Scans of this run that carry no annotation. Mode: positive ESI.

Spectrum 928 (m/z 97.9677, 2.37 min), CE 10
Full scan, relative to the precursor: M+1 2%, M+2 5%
mass	Rel. Int.
51.5490	88
67.2932	94
76.5357	100
83.3935	100
87.5138	94
90.2113	99

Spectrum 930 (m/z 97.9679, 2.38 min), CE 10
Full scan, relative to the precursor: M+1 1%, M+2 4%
mass	Rel. Int.
57.4394	82
75.9733	88
79.2077	100
80.5689	82
85.0059	88

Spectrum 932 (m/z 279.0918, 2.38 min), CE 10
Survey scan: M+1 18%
mass	Rel. Int.
112.0336	15
128.1214	14
168.0466	18
201.0450	96
211.0816	14
279.0900	100

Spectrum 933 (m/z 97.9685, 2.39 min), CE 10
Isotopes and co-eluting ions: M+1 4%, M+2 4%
mass	Rel. Int.
62.9769	88
66.4187	82
68.3519	100

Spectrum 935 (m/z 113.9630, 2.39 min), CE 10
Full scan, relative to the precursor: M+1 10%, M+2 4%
mass	Rel. Int.
101.3652	100

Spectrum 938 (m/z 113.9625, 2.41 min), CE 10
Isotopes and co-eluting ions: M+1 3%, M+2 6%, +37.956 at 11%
mass	Rel. Int.
71.8471	100
96.6137	94
105.6472	100

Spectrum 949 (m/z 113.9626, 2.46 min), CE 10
mass	Rel. Int.
51.3280	94
64.7395	94
75.0746	94
80.1047	100
86.5258	88

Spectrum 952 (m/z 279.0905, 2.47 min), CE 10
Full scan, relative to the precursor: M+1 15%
mass	Rel. Int.
75.9784	20
128.0622	22
172.8657	58
201.0419	34
227.8953	20
270.1985	77
279.0925	100

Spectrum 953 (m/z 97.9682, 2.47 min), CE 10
mass	Rel. Int.
63.5804	100

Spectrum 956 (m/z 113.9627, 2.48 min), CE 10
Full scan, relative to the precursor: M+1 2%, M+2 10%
mass	Rel. Int.
87.6982	100
94.5038	100

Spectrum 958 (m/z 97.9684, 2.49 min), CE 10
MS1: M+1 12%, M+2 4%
mass	Rel. Int.
59.2060	100

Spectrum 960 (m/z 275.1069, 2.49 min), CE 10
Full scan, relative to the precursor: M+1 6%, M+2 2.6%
mass	Rel. Int.
56.9510	21
118.9200	21
125.8692	34
195.8643	24
201.0450	57
203.8466	26
233.0575	100
240.0370	20
275.1036	40

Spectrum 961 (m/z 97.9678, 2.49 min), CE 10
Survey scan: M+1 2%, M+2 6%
mass	Rel. Int.
61.9526	100
74.2672	100
75.8523	100
95.7632	100

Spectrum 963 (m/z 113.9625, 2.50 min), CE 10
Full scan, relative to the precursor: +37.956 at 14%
mass	Rel. Int.
51.9659	100
71.1081	100
74.1474	93
102.9182	100

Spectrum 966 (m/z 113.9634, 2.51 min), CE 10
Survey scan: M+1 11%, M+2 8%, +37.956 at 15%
mass	Rel. Int.
76.6227	82
77.2370	82
79.7697	94
83.1961	82
87.4738	88
92.7020	100
100.9128	88

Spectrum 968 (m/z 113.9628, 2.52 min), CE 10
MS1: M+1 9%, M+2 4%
mass	Rel. Int.
55.5447	88
62.3008	88
69.4357	94
78.5078	100
78.8681	94
82.4929	88
90.6718	94
91.2399	94
106.7845	100

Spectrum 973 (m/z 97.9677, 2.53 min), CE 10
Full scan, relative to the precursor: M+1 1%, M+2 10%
mass	Rel. Int.
51.0622	100
79.9239	100
86.8137	100

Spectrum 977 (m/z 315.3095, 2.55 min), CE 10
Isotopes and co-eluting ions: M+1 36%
mass	Rel. Int.
106.8704	63
112.1090	100
125.1168	43
155.9899	40
176.2207	43
212.8747	94

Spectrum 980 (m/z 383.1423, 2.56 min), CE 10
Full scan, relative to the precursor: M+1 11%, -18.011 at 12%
mass	Rel. Int.
70.9625	30
130.0657	36
132.0434	100
148.9099	35
157.0721	37
158.0619	33
163.9863	30
175.0843	74
178.1075	33
192.8398	30
203.0829	59
214.1071	54
217.0926	48
220.2578	65
241.2812	33
248.0911	41
264.8459	72
268.8407	91
299.8503	52
330.0983	46

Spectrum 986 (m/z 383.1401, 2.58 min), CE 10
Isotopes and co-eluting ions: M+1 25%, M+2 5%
mass	Rel. Int.
120.1539	22
143.0667	12
148.8436	12
159.0863	18
170.0613	36
175.0864	12
202.0683	100
217.0946	14
219.0439	13
244.8828	11
260.1299	11
295.2745	13

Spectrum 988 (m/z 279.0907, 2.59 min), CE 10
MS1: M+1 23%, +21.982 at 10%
mass	Rel. Int.
178.8677	34
183.8754	36
201.0398	62
202.0508	38
204.2056	23
207.8160	23
213.8867	46
279.0867	100

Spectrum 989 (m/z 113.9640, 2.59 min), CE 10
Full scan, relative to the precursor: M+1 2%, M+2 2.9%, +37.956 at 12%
mass	Rel. Int.
66.9103	32
71.0077	32
73.3211	100
77.0373	50

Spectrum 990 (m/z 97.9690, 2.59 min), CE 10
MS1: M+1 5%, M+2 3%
mass	Rel. Int.
73.2450	82
76.4174	88
78.5757	82
89.1974	100
91.8354	82
95.4719	82
96.3118	82

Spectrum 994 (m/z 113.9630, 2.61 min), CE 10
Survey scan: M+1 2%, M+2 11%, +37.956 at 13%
mass	Rel. Int.
73.8983	79
76.3559	90
76.7633	100
80.2526	82
80.6988	84
100.5483	96
106.3917	84

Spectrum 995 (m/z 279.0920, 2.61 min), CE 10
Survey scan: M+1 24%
mass	Rel. Int.
103.0776	17
117.9562	22
173.1719	16
201.0450	22
222.8772	37
238.8562	22
279.0959	100

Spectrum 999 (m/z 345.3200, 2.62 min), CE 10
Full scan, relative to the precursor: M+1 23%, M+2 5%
mass	Rel. Int.
53.0560	35
112.1114	65
129.0185	35
129.1393	65
182.1650	95
204.8349	88
246.1985	50
266.8342	62
271.2340	100
275.7356	58
328.3148	45
345.3157	38
345.3219	72

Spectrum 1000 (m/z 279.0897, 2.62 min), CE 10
mass	Rel. Int.
173.8723	12
184.0043	19
202.9960	11
264.9563	16
279.0892	100

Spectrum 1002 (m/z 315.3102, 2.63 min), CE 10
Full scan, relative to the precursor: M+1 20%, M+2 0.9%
mass	Rel. Int.
122.9716	42
149.9062	44
158.8717	72
188.1511	39
230.8794	100
234.8897	81
297.3016	64
315.3067	100

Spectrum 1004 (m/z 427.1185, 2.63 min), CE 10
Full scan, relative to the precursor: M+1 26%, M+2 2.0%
mass	Rel. Int.
53.9943	5
150.1194	5
187.7795	6
391.2717	10
427.1157	100

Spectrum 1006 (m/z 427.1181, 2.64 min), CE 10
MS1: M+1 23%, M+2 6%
mass	Rel. Int.
82.9322	12
125.0578	18
193.1360	14
347.0154	17
391.6989	18
391.7498	25
427.1188	100

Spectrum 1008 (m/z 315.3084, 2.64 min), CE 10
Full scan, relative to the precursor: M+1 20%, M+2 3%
mass	Rel. Int.
83.9890	21
121.8723	21
130.0620	20
130.1251	27
161.0926	31
177.0760	32
232.8285	32
241.2256	100
243.0702	31
275.0791	21
296.8057	28
315.3073	39

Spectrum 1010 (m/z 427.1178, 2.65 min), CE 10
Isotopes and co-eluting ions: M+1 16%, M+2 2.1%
mass	Rel. Int.
81.0336	7
97.0145	7
106.0611	7
247.0489	7
362.4114	19
376.4297	26
416.4585	6
427.1174	100

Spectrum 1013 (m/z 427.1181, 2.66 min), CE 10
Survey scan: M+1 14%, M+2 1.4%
mass	Rel. Int.
69.0115	12
98.0010	11
178.9275	10
264.9951	29
302.8082	10
305.1609	10
335.2449	18
408.4760	11
413.0692	10
427.1190	100

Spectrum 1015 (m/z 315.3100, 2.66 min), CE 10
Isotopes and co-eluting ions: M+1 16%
mass	Rel. Int.
84.9595	41
87.9096	24
112.1100	100
170.1535	41
176.9409	24
200.0871	22
257.2626	63
305.0427	25

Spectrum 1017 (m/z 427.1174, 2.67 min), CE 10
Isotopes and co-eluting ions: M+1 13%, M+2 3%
mass	Rel. Int.
226.0795	28
267.8422	30
290.8001	30
295.1031	23
304.8810	23
311.2844	73
324.7998	100
331.3304	23
427.1162	64

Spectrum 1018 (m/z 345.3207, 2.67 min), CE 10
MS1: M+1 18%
mass	Rel. Int.
52.9740	32
134.8746	52
143.0049	100
284.7365	34
286.1236	70
311.8964	45
345.3231	61

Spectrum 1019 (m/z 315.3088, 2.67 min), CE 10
mass	Rel. Int.
64.9160	44
112.0165	47
183.1309	47
189.0195	47
233.8271	62
239.1626	44
299.3050	100

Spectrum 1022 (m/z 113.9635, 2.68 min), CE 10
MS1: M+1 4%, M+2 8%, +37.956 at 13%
mass	Rel. Int.
82.4244	100
91.1663	91
101.1342	88

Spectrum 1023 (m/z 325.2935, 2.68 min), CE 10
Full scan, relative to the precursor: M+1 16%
mass	Rel. Int.
73.8831	62
252.2068	75
263.1025	47
286.8669	53
290.2437	47
306.2339	62
317.0709	47
325.2910	100

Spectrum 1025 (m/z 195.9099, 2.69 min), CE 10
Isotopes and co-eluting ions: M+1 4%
mass	Rel. Int.
55.7704	69
66.1788	53
89.3198	44
93.4593	44
112.1703	100
117.2656	47
156.9631	81

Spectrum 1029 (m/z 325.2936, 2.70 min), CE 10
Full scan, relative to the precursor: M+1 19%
mass	Rel. Int.
120.9256	38
142.9645	100
175.8879	58
182.7880	38
194.8678	38
206.8185	58
207.8757	52
222.8641	35
251.2067	38
325.2896	75

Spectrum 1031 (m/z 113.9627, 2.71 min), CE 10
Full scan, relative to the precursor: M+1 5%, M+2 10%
mass	Rel. Int.
111.9610	100

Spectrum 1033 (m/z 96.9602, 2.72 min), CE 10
mass	Rel. Int.
51.9295	94
51.9389	100
70.1801	94

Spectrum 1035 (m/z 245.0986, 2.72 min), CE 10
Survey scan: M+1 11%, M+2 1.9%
mass	Rel. Int.
90.9381	82
129.0141	94
216.9401	82
245.1017	100

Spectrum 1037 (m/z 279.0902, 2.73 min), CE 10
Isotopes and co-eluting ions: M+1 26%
mass	Rel. Int.
68.0079	25
94.9058	25
105.0684	41
115.9008	29
118.9395	27
170.0585	37
183.0363	100
195.9951	75
201.0450	39
276.0078	46

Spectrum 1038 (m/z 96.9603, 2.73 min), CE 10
mass	Rel. Int.
82.2995	44
92.5152	44
93.0584	100

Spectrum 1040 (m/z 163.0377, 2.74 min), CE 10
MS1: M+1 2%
mass	Rel. Int.
62.0372	50
71.8898	57
84.0648	50
163.0417	100

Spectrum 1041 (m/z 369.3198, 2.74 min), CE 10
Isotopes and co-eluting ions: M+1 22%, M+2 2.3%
mass	Rel. Int.
112.1090	36
129.1381	90
145.0127	68
191.0718	76
224.1605	34
240.8321	34
247.1111	100
321.0221	58
353.2934	30

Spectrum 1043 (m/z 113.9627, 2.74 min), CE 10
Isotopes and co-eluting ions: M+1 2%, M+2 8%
mass	Rel. Int.
76.3112	100
87.1867	100

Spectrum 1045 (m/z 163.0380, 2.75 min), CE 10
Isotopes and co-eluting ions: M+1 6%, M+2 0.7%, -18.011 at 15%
mass	Rel. Int.
89.0381	20
120.0806	100

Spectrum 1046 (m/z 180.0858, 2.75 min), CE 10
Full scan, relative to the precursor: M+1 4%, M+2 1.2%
mass	Rel. Int.
116.9336	32
147.0541	100
175.7960	32
180.0891	86

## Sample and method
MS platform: Waters SYNAPT G2-S
